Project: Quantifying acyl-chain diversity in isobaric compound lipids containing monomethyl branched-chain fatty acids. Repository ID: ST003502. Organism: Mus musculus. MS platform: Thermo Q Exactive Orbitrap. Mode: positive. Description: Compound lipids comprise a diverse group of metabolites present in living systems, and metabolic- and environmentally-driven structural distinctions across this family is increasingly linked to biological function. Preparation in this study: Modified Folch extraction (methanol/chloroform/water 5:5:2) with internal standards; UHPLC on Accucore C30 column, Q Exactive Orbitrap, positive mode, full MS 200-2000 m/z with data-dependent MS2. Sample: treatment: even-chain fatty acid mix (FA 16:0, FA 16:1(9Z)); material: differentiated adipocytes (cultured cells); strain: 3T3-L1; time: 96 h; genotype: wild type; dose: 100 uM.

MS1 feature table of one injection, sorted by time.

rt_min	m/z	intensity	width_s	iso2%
1.03	825.693	2.0e6	5	-
1.03	827.708	1.8e6	3	-
1.03	853.724	1.4e6	6	-
1.03	834.754	1.3e6	3	-
1.03	855.738	9.3e5	6	-
1.03	843.683	8.1e5	6	-
1.03	851.711	7.8e5	6	-
1.03	841.667	7.2e5	5	-
1.03	869.698	5.9e5	5	-
1.03	881.756	5.0e5	3	-
1.03	799.677	5.0e5	3	-
1.03	577.518	4.7e5	7	-
1.03	797.662	4.5e5	5	-
1.03	873.771	4.4e5	7	-
1.03	898.784	3.7e5	3	-
1.03	807.726	3.5e5	3	-
1.04	760.584	2.2e6	6	13
1.04	732.553	2.1e6	6	-
1.04	429.239	1.2e6	3	-
1.04	758.569	8.8e5	7	-
1.04	788.615	5.6e5	7	-
1.04	786.600	5.0e5	7	-
1.05	782.568	4.8e5	6	-
1.05	730.537	4.6e5	7	-
1.08	792.707	3.3e6	3	-
1.08	520.508	1.1e6	5	-
1.08	565.566	1.0e6	5	10
1.08	549.487	8.7e5	6	-
1.08	790.691	8.5e5	3	-
1.08	766.691	8.1e5	4	-
1.08	537.535	7.5e5	5	-
1.08	872.768	6.1e5	3	-
1.08	764.675	6.0e5	3	-
1.08	806.723	5.9e5	3	-
1.08	844.738	5.8e5	3	-
1.08	593.597	4.4e5	5	-
1.08	547.471	4.4e5	4	-
1.08	551.503	4.0e5	7	-
1.16	760.584	2.3e6	2	13
1.16	732.553	2.1e6	2	-
1.16	758.569	9.5e5	2	-
1.16	788.616	5.7e5	2	-
1.16	786.601	5.0e5	2	-
1.16	703.574	4.4e5	2	-
1.16	782.568	4.1e5	2	-
1.25	732.554	1.4e6	3	29
1.25	760.585	1.3e6	3	13
1.25	758.569	5.5e5	3	-
1.35	818.723	1.8e6	4	-
1.35	794.722	1.3e6	4	-
1.35	847.757	1.3e6	4	-
1.35	792.707	1.1e6	4	-
1.35	834.754	3.8e5	4	-
1.35	732.553	2.1e6	1	25
1.35	760.584	1.9e6	1	14
1.35	758.569	8.4e5	1	-
1.35	788.616	4.7e5	1	12
1.35	786.600	4.6e5	1	-
1.35	730.538	4.3e5	1	-
1.35	782.569	4.2e5	1	-
1.35	703.574	4.1e5	1	15
1.41	824.768	6.6e5	1	14
1.43	732.554	7.1e5	1	26
1.43	760.585	6.2e5	1	13
1.45	848.770	2.5e6	3	-
1.45	820.739	2.4e6	2	-
1.45	822.754	2.3e6	2	-
1.45	850.784	1.8e6	3	26
1.45	846.755	1.1e6	3	-
1.45	876.801	1.1e6	3	-
1.45	818.724	8.9e5	2	-
1.45	794.723	6.6e5	2	-
1.45	874.786	6.4e5	3	-
1.45	792.707	5.3e5	3	-
1.51	760.585	6.1e5	1	14
1.51	732.554	5.8e5	1	-
1.55	703.575	6.2e5	1	-
1.55	780.554	3.8e5	1	-
1.57	758.570	2.3e6	1	-
1.57	730.539	1.2e6	1	-
1.57	788.616	1.0e6	1	11
1.57	782.569	9.9e5	1	-
1.57	786.601	9.7e5	1	-
1.57	703.575	7.7e5	1	-
1.57	784.585	5.5e5	1	-
1.57	746.569	4.9e5	1	27
1.57	810.600	4.7e5	1	-
1.57	780.554	4.0e5	1	-
1.57	808.585	3.6e5	1	-
1.57	754.537	3.4e5	1	-
1.58	820.739	7.0e5	2	-
1.61	758.570	7.0e5	2	-
1.61	730.539	3.4e5	2	-
1.61	732.554	1.7e6	2	27
1.61	760.585	1.5e6	2	13
1.61	788.616	3.5e5	2	-
1.62	821.743	4.9e5	4	-
1.62	818.724	3.8e5	4	-
1.68	758.570	3.2e6	1	-
1.68	730.540	1.6e6	1	-
